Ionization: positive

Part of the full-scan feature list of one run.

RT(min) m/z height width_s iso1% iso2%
0.28 203.223 1.1e5 2 9 -
0.29 129.137 3.3e4 3 7 -
0.30 187.056 2.4e4 2 17 18
0.30 257.979 2.2e4 2 - -
0.31 110.008 2.3e5 2 12 13
0.31 128.019 1.6e5 2 - -
0.31 241.999 7.2e4 1 27 29
0.31 123.038 4.8e4 2 16 14
0.31 223.990 3.9e4 2 - -
0.31 151.033 2.8e4 2 16 14
0.31 260.010 2.5e4 1 - -
0.31 82.012 2.3e4 2 - -
0.32 130.085 1.7e5 1 5 -
0.32 147.111 4.3e4 1 - -
0.32 191.077 1.4e5 2 6 -
0.32 288.920 3.9e4 1 - -
0.32 389.020 2.2e4 1 - -
0.33 207.051 1.1e5 1 - -
0.33 343.029 8.5e4 1 - -
0.33 327.052 5.3e4 1 - -
0.33 359.002 4.5e4 2 - -
0.33 304.895 4.0e4 1 - -
0.33 546.994 3.4e4 1 - -
0.33 562.966 3.1e4 1 - -
0.33 320.869 2.4e4 2 - -
0.33 258.900 2.0e5 1 - -
0.33 242.926 2.0e5 1 - -
0.33 462.866 1.7e5 1 6 12
0.33 122.924 1.3e5 1 - -
0.33 394.878 1.3e5 1 - -
0.33 446.892 1.2e5 1 - -
0.33 378.904 9.2e4 1 - -
0.33 226.952 8.1e4 1 - -
0.33 598.843 7.1e4 1 - -
0.33 530.854 6.9e4 1 - -
0.33 190.911 6.5e4 1 - -
0.33 410.851 6.3e4 1 - -
0.33 158.963 6.0e4 2 - -
0.33 546.831 5.2e4 1 - -
0.33 614.816 5.0e4 1 - -
0.33 666.832 4.9e4 1 - -
0.33 734.816 4.8e4 1 - -
0.33 582.867 4.5e4 1 - -
0.33 682.804 4.4e4 1 - -
0.33 750.793 4.4e4 1 12 -
0.33 206.886 3.8e4 1 - -
0.33 430.916 3.5e4 2 - -
0.33 802.803 3.4e4 1 - -
0.33 494.813 3.4e4 1 - -
0.33 650.855 3.0e4 1 - -
0.33 326.887 2.9e4 1 - -
0.33 216.014 2.9e4 2 - -
0.33 362.927 2.9e4 2 - -
0.33 106.948 2.7e4 1 - -
0.33 718.844 2.6e4 1 - -
0.33 886.769 2.5e4 1 - -
0.33 870.793 2.4e4 1 - -
0.33 834.757 2.2e4 1 - -
0.34 235.056 8.9e4 2 - -
0.34 219.083 4.2e4 1 - -
0.34 207.970 2.1e4 1 - -
0.35 296.068 2.1e5 1 7 -
0.35 280.092 8.6e4 1 - -
0.35 191.039 4.1e4 1 - -
0.35 104.106 1.1e6 2 3 -
0.35 203.054 6.5e5 2 5 -
0.35 175.119 5.1e5 2 5 -
0.35 206.057 8.8e4 2 - -
0.35 222.028 7.7e4 1 - -
0.35 156.076 2.3e4 1 - -
0.35 169.985 2.3e4 1 - -
0.36 184.074 7.2e5 1 4 1
0.36 130.048 2.0e5 2 4 -
0.36 205.065 3.0e4 1 - -
0.36 84.042 2.5e4 2 - -
0.36 253.007 2.5e4 2 - -
0.36 283.020 2.3e4 2 - -
0.36 162.113 7.2e5 2 5 -
0.36 219.047 1.8e5 2 5 -
0.36 381.082 7.1e4 2 - -
0.36 148.060 5.5e4 1 6 -
0.37 98.983 2.1e5 2 - -
0.37 365.107 1.9e5 2 9 -
0.37 118.086 3.8e5 2 3 -
0.38 132.077 2.3e6 2 4 -
0.38 90.053 1.3e5 2 3 -
0.38 449.079 4.8e4 2 14 9
0.38 146.115 3.1e4 1 - -
0.38 132.345 2.8e4 1 - -
0.38 427.099 1.2e5 2 14 9
0.38 116.069 5.0e4 2 5 -
0.38 465.052 2.6e4 2 - -
0.39 144.101 9.0e5 1 5 -
0.39 134.116 4.6e4 3 7 -
0.39 689.215 3.3e4 2 19 7
0.39 851.269 2.4e4 2 26 -
0.40 160.131 1.5e5 1 7 -
0.40 247.041 2.7e4 3 7 -
0.40 192.159 6.3e4 2 9 -
0.40 277.103 2.8e4 2 - -
0.41 204.123 1.3e6 2 7 1
0.42 177.957 8.7e4 9 - -
0.43 265.023 2.5e4 13 10 -
0.43 136.929 2.3e4 9 - -
0.52 214.918 1.1e6 1 - -
0.52 84.959 1.0e6 1 - -
0.52 232.929 1.1e5 2 - -
0.52 298.043 1.1e5 1 - -
0.52 88.951 2.6e4 2 - -
0.53 277.103 2.9e4 2 - -
0.53 160.132 2.6e4 2 8 -
0.54 113.034 2.4e4 1 - -
0.54 112.050 2.3e4 2 - -
0.55 192.159 4.7e4 2 10 -
0.55 226.961 2.2e4 3 - -
0.55 174.992 1.3e5 3 4 -
0.55 219.017 1.3e5 2 6 -
0.55 237.027 2.9e4 2 - -
0.55 110.008 2.8e4 10 - -
0.55 188.021 2.7e4 3 - -
0.55 201.007 2.7e4 2 - -
0.55 152.003 2.7e4 2 - -
0.55 170.012 2.4e4 3 - -
0.55 110.974 2.3e4 2 - -
0.56 169.037 3.2e5 2 - -
0.56 113.963 3.0e4 186 7 -
0.56 297.014 2.6e4 2 - -
0.56 204.123 1.2e6 2 6 -
0.57 134.117 2.7e4 2 - -
0.57 123.056 7.5e5 2 4 -
0.58 133.031 9.3e4 2 - -
0.58 150.058 4.0e4 3 - -
0.59 308.089 1.6e5 3 10 4
0.60 159.027 1.7e5 3 6 -
0.60 137.047 3.0e6 3 6 -
0.60 220.999 1.1e5 3 - -
0.60 119.035 5.3e4 3 - -
0.60 137.319 4.4e4 2 - -
0.68 236.992 2.5e4 3 - -
0.68 153.041 2.7e5 3 - -
0.69 348.070 2.7e4 4 11 3
0.75 141.958 3.0e4 80 - -
0.76 202.180 6.1e5 5 9 -
0.83 152.056 3.3e4 8 - -
0.84 261.057 3.7e4 5 - -
0.84 329.027 4.7e4 6 12 -
0.85 267.059 7.1e4 4 10 -
0.86 136.076 1.6e5 4 - -
0.86 123.042 6.7e4 4 7 -
0.86 147.044 4.7e4 4 9 1
0.87 165.054 1.3e5 4 9 -
0.87 182.081 1.2e5 4 8 -
0.87 119.048 6.0e4 4 8 -
0.98 176.036 4.4e4 4 8 -
0.98 158.027 3.0e4 347 - -
1.01 132.101 4.1e4 3 8 -
1.01 216.053 3.7e4 2 - -
1.01 86.096 2.2e4 3 6 -
1.02 214.918 1.1e6 1 4 -
1.02 84.959 1.0e6 1 - -
1.02 186.923 2.3e5 2 - -
1.02 344.878 2.0e5 2 - -
1.02 238.885 1.1e5 3 - -
1.02 298.043 1.1e5 1 - -
1.02 279.094 7.0e4 2 - -
1.02 316.054 3.7e4 1 - -
1.02 88.952 3.2e4 1 - -
1.04 613.158 4.4e4 5 22 11
1.05 307.084 3.2e5 4 22 -
1.05 326.057 9.1e4 4 24 -
1.05 308.083 3.6e4 5 22 -
1.05 345.032 3.5e4 5 25 -
1.05 484.116 2.6e4 4 17 10
1.25 268.103 1.8e5 5 10 1
1.25 136.062 5.7e4 5 6 -
1.25 290.086 3.0e4 6 - -
1.31 214.090 6.7e4 353 - -
1.36 110.008 3.1e4 127 - -
1.37 236.070 3.1e4 45 - -
1.46 307.045 1.1e5 9 - -
1.47 152.058 8.5e4 6 - -
1.47 353.039 4.6e4 6 14 -
1.48 137.047 1.1e6 6 4 -
1.48 220.999 3.4e4 6 - -
1.48 291.070 4.4e5 8 9 -
1.48 559.150 4.3e5 4 17 3
1.52 214.919 1.0e6 1 - -
1.52 84.959 9.7e5 1 1 -
1.52 298.043 1.0e5 1 13 -
1.52 599.085 6.2e4 1 - -
1.52 316.055 3.8e4 1 13 -
1.52 241.980 3.8e4 2 - -
1.52 88.952 2.8e4 1 - -
1.52 141.000 2.5e4 1 - -
1.73 143.998 1.2e5 53 3 -
1.73 236.070 3.2e4 21 - -
1.73 128.019 2.4e4 88 - -
1.78 188.066 1.5e5 3 6 1
1.83 246.206 2.9e4 3 - -
1.88 152.056 2.8e4 2 - -
1.90 149.058 2.5e4 3 11 -
1.91 120.082 2.2e6 3 7 -
1.91 166.086 3.8e5 3 8 -
1.91 103.055 2.8e5 2 6 -
1.91 250.038 4.2e4 3 - -
1.91 95.049 3.5e4 3 6 -
1.91 246.206 2.9e4 2 - -
1.91 118.064 2.8e4 3 - -
1.91 120.336 2.8e4 2 - -
1.93 320.096 3.9e4 2 11 -
2.02 214.918 1.1e6 1 4 -
2.02 84.959 9.7e5 1 - -
2.02 186.923 2.1e5 2 - -
2.02 344.878 2.1e5 2 - -
2.02 232.929 1.1e5 1 - -
2.02 298.043 8.9e4 1 11 -
2.02 279.095 6.6e4 2 - -
2.02 88.952 2.7e4 2 - -
2.04 348.103 3.9e4 2 12 -
2.10 172.073 6.1e5 2 5 1
2.10 128.047 1.4e5 2 - -
2.11 217.107 2.1e5 1 - -
2.11 220.117 2.7e4 2 - -
2.12 230.141 1.1e5 2 11 -
2.17 506.464 2.8e4 2 - -
2.20 207.110 3.4e4 2 9 -
2.22 232.157 1.0e5 2 11 -
2.23 430.705 4.8e4 2 39 -
2.24 302.198 1.3e5 2 14 2
2.24 621.758 2.7e4 2 56 -
2.25 588.786 2.5e4 2 59 -
2.30 261.130 8.2e4 3 10 -
2.30 298.097 4.9e4 2 13 5
2.30 345.152 2.7e4 2 - -
2.33 485.355 3.1e4 2 - -
2.34 188.071 7.6e5 2 9 1
2.34 146.060 1.1e5 2 8 -
2.34 118.066 5.9e4 2 7 -
2.34 205.097 3.4e4 2 12 -
2.34 170.060 2.3e4 2 10 -
2.44 305.158 6.7e4 2 11 -
2.44 283.175 2.5e4 2 12 -
2.50 490.780 2.6e4 2 51 -
2.52 214.918 1.1e6 1 - -
2.52 84.959 9.7e5 1 - -
2.52 186.923 2.1e5 1 - -
2.52 344.878 2.0e5 2 - -
2.52 232.929 1.1e5 1 - -
2.52 298.043 6.7e4 1 13 -
2.52 362.887 3.1e4 2 - -
2.52 88.951 2.7e4 1 - -
2.52 316.054 2.5e4 1 9 -
2.53 510.583 6.3e4 2 78 -
2.56 349.182 7.2e4 2 13 -
2.56 344.227 2.3e4 2 - -
2.56 327.200 3.2e4 3 15 -
2.60 710.221 3.3e4 2 - -
2.61 710.079 4.4e4 2 - -
2.61 709.937 4.2e4 2 - -
2.61 709.794 3.2e4 2 7 -
2.61 828.091 3.0e4 2 5 -
2.61 828.423 2.2e4 2 - -
2.61 316.212 1.3e5 2 15 2
2.61 652.804 8.3e4 2 60 -
2.62 590.257 2.3e4 2 - -
2.62 516.777 2.2e4 2 50 -
2.64 351.701 3.0e4 3 38 -
2.66 393.208 5.9e4 2 12 3
2.66 388.253 4.0e4 2 16 -
2.74 254.115 2.0e5 2 12 -
2.75 432.278 4.7e4 2 19 -
2.75 556.296 2.5e4 2 81 -
2.75 437.235 4.5e4 2 16 -
2.76 343.537 2.4e4 2 59 -
2.78 248.223 7.7e4 2 - -
2.84 476.306 4.8e4 2 18 -
2.84 481.261 3.2e4 2 19 -
2.84 235.181 1.3e5 2 12 -
2.85 307.482 3.6e4 3 24 -
2.86 510.942 3.1e4 2 75 -
2.87 523.935 2.7e4 2 81 -
2.88 520.803 1.1e5 2 52 -
2.88 393.202 4.8e4 2 40 -
2.88 393.452 4.2e4 2 - -
2.91 520.332 3.5e4 2 - -
2.91 525.287 2.4e4 2 20 -
2.97 564.358 2.7e4 2 27 -
3.01 436.752 2.2e4 2 56 -
3.02 214.918 1.1e6 1 - -
3.02 84.959 9.2e5 1 - -
3.02 186.923 2.0e5 2 - -
3.02 344.878 1.8e5 2 - -
3.02 298.043 5.7e4 1 - -
3.02 279.094 5.5e4 1 - -
3.02 241.981 3.8e4 2 - -
3.02 88.952 2.8e4 2 - -
3.03 594.822 3.4e4 2 55 -
3.07 258.215 5.9e4 2 32 -
3.07 515.420 2.6e4 2 31 -
3.16 904.881 9.1e4 2 86 -
3.16 616.245 5.6e4 2 82 -
3.16 239.088 3.5e4 3 10 -
3.16 923.855 2.3e4 2 84 -
3.17 182.191 3.7e4 2 12 -
3.26 259.203 2.4e4 1 - -
3.33 705.224 2.3e4 2 - -
3.35 240.150 2.3e4 2 17 -
3.47 617.305 4.4e4 2 27 7
3.50 97.992 4.9e4 246 - -
3.52 214.918 1.0e6 1 4 -
3.52 84.959 8.9e5 1 - -
3.52 186.923 2.0e5 1 - -
3.52 344.878 1.9e5 1 - -
3.52 232.929 9.7e4 1 - -
3.52 279.094 5.6e4 1 18 -
3.52 298.043 5.2e4 2 - -
3.52 88.952 2.5e4 3 - -
3.53 125.987 1.9e5 150 3 -
3.54 218.212 6.4e4 2 12 -
3.55 712.051 3.6e4 2 117 -
3.55 277.192 6.8e4 2 - -
3.60 291.381 3.8e4 2 - -
3.60 292.212 9.8e4 2 - -
3.61 894.654 2.9e4 2 76 -
3.61 894.899 3.3e4 2 11 -
3.62 233.080 1.1e5 2 10 -
3.63 646.576 2.4e4 2 47 -
3.68 696.702 2.2e4 3 112 -
4.01 214.918 1.1e6 1 - -
4.01 84.959 9.6e5 1 - -
4.01 344.878 2.0e5 1 - -
4.01 232.929 1.0e5 1 - -
4.01 279.096 6.2e4 3 - -
4.01 298.043 4.8e4 1 - -
4.20 441.275 4.7e5 2 21 3
4.20 463.257 5.0e4 2 22 -
4.21 471.183 2.4e4 2 17 -
4.25 455.290 7.2e5 2 23 2
4.25 455.508 3.6e4 2 - -
4.26 246.241 1.2e5 2 13 -
4.27 479.141 2.3e4 3 19 101
4.28 435.167 9.2e4 2 16 43
4.28 187.127 3.8e4 3 11 6
4.29 308.201 4.5e4 2 21 -
4.32 261.110 5.6e4 3 11 -
4.38 412.285 2.9e4 2 26 -
4.38 430.294 2.2e4 2 29 -
4.40 261.110 1.5e5 3 11 -
4.41 246.151 2.4e4 4 14 -
4.51 214.919 1.0e6 1 - -
4.51 84.959 1.0e6 1 - -
4.51 186.923 2.1e5 3 - -
4.51 344.878 1.8e5 2 - -
4.51 232.929 9.3e4 2 - -
4.51 279.095 6.0e4 2 17 -
4.51 298.043 4.7e4 1 - -
4.61 130.966 3.2e4 85 - -
4.66 158.154 1.2e5 3 8 -
4.71 225.195 2.3e4 3 - -
4.82 142.976 3.8e4 260 - -
4.89 274.276 4.2e5 2 14 1
4.90 299.183 3.3e4 3 15 -
4.91 414.300 3.8e4 3 25 5
4.92 230.249 3.1e4 3 17 -
4.92 230.246 3.1e4 3 17 -
4.95 290.270 9.1e4 3 14 2
4.97 616.177 3.2e4 4 36 7
5.01 214.918 9.9e5 1 4 -
5.01 84.959 8.7e5 1 - -
5.01 186.923 1.9e5 2 - -
5.01 279.094 5.0e4 2 16 -
5.01 298.043 3.6e4 1 - -
5.02 414.299 2.7e4 3 23 -
5.08 288.287 2.6e4 2 - -
5.11 242.285 2.3e5 2 14 -
5.21 230.246 4.2e4 2 - -
5.29 348.194 3.5e4 3 24 -
5.33 387.322 5.9e4 3 19 3
5.41 437.193 2.4e4 3 22 5
5.43 429.366 2.4e4 3 26 -
5.45 459.248 5.3e5 3 19 2
5.45 238.109 2.4e4 2 25 -
5.45 475.221 1.2e5 3 20 8
5.45 459.465 2.3e4 3 5 -
5.48 413.337 6.8e4 3 21 -
5.50 302.305 3.9e4 3 16 -
5.51 214.918 1.0e6 1 - -
5.51 84.959 8.9e5 1 - -
5.51 344.878 1.8e5 2 - -
5.51 232.929 9.8e4 1 - -
5.51 279.096 5.4e4 3 - -
5.51 88.951 2.2e4 2 - -
5.57 288.197 3.4e4 3 17 4
5.61 354.284 9.4e4 3 15 2
5.61 359.239 7.5e4 3 16 3
5.62 337.105 1.0e5 3 15 2
5.62 468.310 3.2e4 3 23 -
5.63 468.305 3.3e4 3 22 -
5.64 263.201 8.6e4 3 16 -
5.72 282.281 6.9e4 3 - -
